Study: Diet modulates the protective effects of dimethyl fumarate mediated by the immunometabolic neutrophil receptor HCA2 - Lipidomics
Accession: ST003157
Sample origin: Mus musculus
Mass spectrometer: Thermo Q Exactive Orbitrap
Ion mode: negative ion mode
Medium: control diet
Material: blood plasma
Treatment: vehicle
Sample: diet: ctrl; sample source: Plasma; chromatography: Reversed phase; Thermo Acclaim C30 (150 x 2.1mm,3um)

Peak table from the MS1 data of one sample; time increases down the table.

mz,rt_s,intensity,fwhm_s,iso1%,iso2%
724.875,1174,6.0e5,82,13,-
792.863,1174,4.1e5,84,14,-
738.891,1174,2.9e5,83,14,-
646.859,1174,2.2e5,67,10,31
698.875,1174,1.0e5,68,-,-
630.888,1174,9.3e4,80,-,-
1064.815,1174,9.2e4,97,-,-
673.879,1174,8.5e4,104,-,-
660.874,1174,7.9e4,68,-,-
766.863,1174,7.7e4,80,-,-
580.868,1174,7.7e4,69,-,-
741.866,1174,6.5e4,105,40,-
496.950,1174,6.4e4,72,-,-
820.895,1174,6.2e4,83,-,-
932.827,1174,6.1e4,99,17,-
712.891,1174,4.8e4,75,-,-
694.865,1174,4.5e4,69,-,-
1054.784,1174,4.2e4,96,-,-
604.872,1174,4.1e4,52,-,-
680.859,1174,3.9e4,124,-,-
636.830,1174,3.8e4,70,-,-
672.860,1174,3.8e4,49,-,-
877.841,1174,3.3e4,113,-,-
1117.894,1174,3.1e4,25,66,-
997.830,1174,3.1e4,59,-,-
920.808,1174,2.9e4,77,-,-
622.898,1174,2.9e4,64,-,-
662.871,1174,2.9e4,49,-,-
966.818,1174,2.9e4,25,-,-
772.808,1174,2.8e4,92,-,-
973.054,1174,2.8e4,75,-,-
1122.772,1174,2.8e4,105,-,-
452.923,1177,3.5e5,76,-,-
806.879,1177,2.3e5,82,15,-
714.847,1177,1.8e5,85,-,-
782.835,1177,1.3e5,108,14,-
605.890,1177,1.1e5,78,14,-
632.926,1177,1.0e5,68,18,-
521.914,1177,9.5e4,54,-,-
616.930,1177,8.9e4,54,18,-
